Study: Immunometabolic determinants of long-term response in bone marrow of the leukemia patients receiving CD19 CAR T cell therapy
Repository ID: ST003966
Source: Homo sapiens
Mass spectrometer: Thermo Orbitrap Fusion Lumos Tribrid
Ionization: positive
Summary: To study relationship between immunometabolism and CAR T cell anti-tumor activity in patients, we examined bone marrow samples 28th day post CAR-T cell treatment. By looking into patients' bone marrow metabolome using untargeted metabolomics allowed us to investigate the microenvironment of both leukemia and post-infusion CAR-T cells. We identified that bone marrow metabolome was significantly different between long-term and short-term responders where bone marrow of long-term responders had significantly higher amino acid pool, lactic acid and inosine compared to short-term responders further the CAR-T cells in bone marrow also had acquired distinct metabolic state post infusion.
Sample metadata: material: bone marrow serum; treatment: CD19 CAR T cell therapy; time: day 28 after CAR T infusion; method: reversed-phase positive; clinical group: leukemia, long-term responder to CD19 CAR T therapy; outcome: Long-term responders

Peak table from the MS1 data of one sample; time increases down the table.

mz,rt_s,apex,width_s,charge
610.4265,538,7.6e5,7,2
209.1536,538,4.5e6,4,1
100.5099,538,4.2e6,4,-
344.3159,538,1.8e6,2,-
500.3793,540,1.7e6,8,-
201.0546,540,1.1e6,2,-
308.1260,540,1.0e6,2,1
456.3531,541,1.6e6,7,1
272.2585,541,8.1e5,3,-
251.1278,542,5.3e6,3,1
463.2327,542,4.8e6,3,1
526.2645,542,2.6e6,3,1
237.1851,542,1.2e6,4,-
255.1955,542,1.0e6,3,-
178.2877,542,7.8e5,10,-
531.2202,542,7.8e5,2,-
460.2037,543,3.1e6,3,1
311.1855,543,3.0e6,2,-
271.2421,543,1.9e6,3,-
465.2851,543,1.1e6,4,-
299.1834,543,1.0e6,2,-
415.2118,543,6.5e5,2,-
331.0022,543,2.1e6,3,-
358.2777,543,1.7e6,2,-
251.0002,543,1.2e6,3,-
252.9973,543,6.5e5,3,-
171.1380,544,1.8e6,3,-
343.2092,544,1.3e6,2,-
560.3351,544,1.1e6,3,-
321.2273,544,9.9e5,2,-
822.5776,544,6.1e5,7,-
480.3448,545,1.5e6,19,-
357.2789,545,1.2e6,3,-
338.2538,545,1.2e6,3,-
442.3191,545,7.4e5,7,-
115.9641,545,2.4e6,42,-
382.2800,545,2.2e6,2,-
172.1696,545,2.1e6,2,-
362.2174,545,2.0e6,9,1
390.2487,545,9.2e5,6,-
705.4862,545,7.0e5,6,2
367.1728,545,6.3e5,17,-
378.2404,546,2.9e6,3,1
734.5258,546,1.7e6,7,1
778.5515,546,1.2e6,7,1
262.2530,546,9.5e5,3,-
480.2128,546,6.0e5,2,-
661.4606,546,7.9e5,5,-
112.0179,547,4.7e6,26,-
639.4472,547,6.4e5,9,2
581.4055,547,7.0e5,8,2
559.3924,548,8.8e5,6,2
690.4996,549,2.4e6,8,1
647.4770,549,1.0e6,8,-
194.1176,549,4.0e6,5,-
537.3795,549,1.1e6,7,2
112.0179,550,5.0e6,6,-
617.4345,550,8.6e5,5,2
427.1669,550,6.1e5,2,-
646.4736,550,2.8e6,8,-
285.0945,550,2.2e6,3,1
515.8680,550,6.8e5,8,2
595.4212,550,6.5e5,5,-
429.1826,551,6.4e5,3,-
602.4475,551,3.9e6,7,1
378.2122,551,2.9e6,3,1
548.3711,551,1.2e6,18,-
406.2438,551,9.3e5,4,-
471.3401,552,1.7e6,8,1
493.3533,552,1.5e6,7,2
515.3662,552,1.4e6,7,-
284.1283,552,1.0e6,2,-
178.2896,552,9.6e5,3,-
484.8401,552,6.9e5,3,-
540.3661,553,1.8e6,3,1
345.2059,553,6.2e5,2,-
676.4645,553,6.7e5,9,2
558.4210,554,3.5e6,7,1
654.9542,554,7.3e5,7,-
119.0855,554,4.7e6,2,1
453.1674,554,1.8e6,2,-
250.1187,554,1.8e6,3,-
281.1383,554,1.6e6,2,-
135.0804,554,1.5e6,3,-
880.6191,554,8.7e5,7,1
449.3271,555,1.9e6,7,2
471.8417,555,1.1e6,7,-
610.9282,555,9.7e5,7,-
178.2886,555,9.5e5,3,-
402.3578,555,9.1e5,2,-
427.8158,555,7.9e5,6,-
332.3312,556,1.4e6,2,-
632.4389,556,1.3e6,9,2
299.1621,556,7.9e5,8,-
654.4527,556,7.5e5,9,-
514.3947,557,3.4e6,6,1
450.3579,557,2.7e6,2,-
836.5933,557,1.8e6,8,1
313.2375,557,7.7e5,5,-
588.4131,557,2.1e6,9,2
610.4265,557,1.5e6,7,1
427.3141,557,1.3e6,7,-
792.5675,558,3.2e6,8,1
209.1900,558,8.8e5,5,-
418.8007,558,7.2e5,6,-
566.4004,558,2.4e6,8,2
470.3687,559,2.8e6,6,1
123.0804,559,2.3e6,68,-
172.1697,559,8.3e5,2,-
557.8872,559,6.0e5,5,2
748.5411,560,4.2e6,8,1
544.8890,560,2.4e6,7,2
178.2883,560,1.4e6,2,-
727.4998,560,8.0e5,7,2
209.1536,560,7.6e5,4,-
535.8740,561,7.7e5,5,2
399.1485,561,6.3e5,4,-
377.1664,561,5.2e6,3,1
427.1670,561,1.5e6,3,1
705.4860,561,1.1e6,7,1
116.9619,562,3.5e6,29,-
115.9640,562,3.2e6,6,-
438.1194,562,1.7e6,2,-
227.2007,562,1.0e6,3,-
704.5152,562,5.3e6,7,1
522.3744,562,3.4e6,8,2
544.3871,562,2.9e6,7,1
123.0804,562,2.6e6,11,-
312.1597,562,2.0e6,2,1
683.4735,562,1.7e6,7,2
661.9626,562,1.6e6,8,-
124.0869,562,1.2e6,30,-
251.1276,562,6.0e5,3,-
500.3611,563,4.7e6,8,2
705.9882,563,9.6e5,9,-
513.8609,563,7.1e5,7,2
491.8478,564,1.1e6,6,2
285.0945,564,1.1e6,8,-
398.3629,564,1.0e6,2,-
112.5195,564,6.1e5,13,-
357.2788,564,2.6e6,2,-
661.4604,564,2.1e6,8,1
113.9636,564,1.3e6,59,-
469.8348,565,1.3e6,7,2
938.6609,565,8.9e5,7,1
165.9829,565,6.8e5,97,-
378.2122,565,3.0e6,3,1
510.3555,565,2.6e6,17,1
337.1047,565,2.1e6,3,-
149.0597,565,1.8e6,3,-
406.2437,565,1.1e6,3,-
101.0115,565,6.7e5,8,-
617.4344,566,3.7e6,7,2
639.4476,566,3.2e6,8,2
326.3782,566,3.2e6,2,-
358.3679,566,1.3e6,3,-
414.3579,566,8.1e5,2,-
525.0340,566,6.9e5,7,3
778.5332,566,6.3e5,6,2
539.7094,566,6.1e5,7,3
616.4630,566,5.4e6,8,1
456.3350,566,4.2e6,7,2
478.3480,566,4.2e6,8,2
894.6352,566,1.8e6,7,1
440.4098,566,1.5e6,2,-
447.8218,566,1.3e6,6,2
586.9081,566,7.5e5,5,2
288.2535,567,1.2e6,2,-
595.4215,568,4.1e6,8,2
116.9619,568,3.8e6,6,-
452.3735,568,2.1e6,2,-
618.4371,568,8.3e5,7,-
608.9213,568,6.7e5,7,2
756.5205,568,8.8e5,7,2
510.6932,568,6.7e5,5,-
531.2729,569,1.0e6,2,-
491.2449,569,8.6e5,2,-
375.2894,569,7.3e5,2,-
575.8860,569,6.6e5,8,2
339.2686,569,6.3e5,2,-
850.6088,569,3.2e6,7,1
734.5071,569,1.5e6,7,2
564.8951,569,1.0e6,7,2
436.7996,569,6.1e5,5,-
572.4369,570,4.6e6,7,1
434.3219,570,2.5e6,7,2
425.8088,570,1.3e6,6,-
466.4254,570,3.1e6,2,-
640.4788,570,2.5e6,3,1
712.4946,570,2.0e6,9,2
112.5194,570,6.7e5,5,-
553.8727,570,6.0e5,9,-
380.2561,571,3.4e6,3,1
542.8822,571,1.4e6,7,2
264.2687,571,1.3e6,4,1
690.4812,572,3.5e6,7,2
559.0569,572,8.0e5,8,-
115.9640,572,3.8e6,7,-
596.4520,572,7.3e5,2,-
660.4566,572,6.3e5,6,-
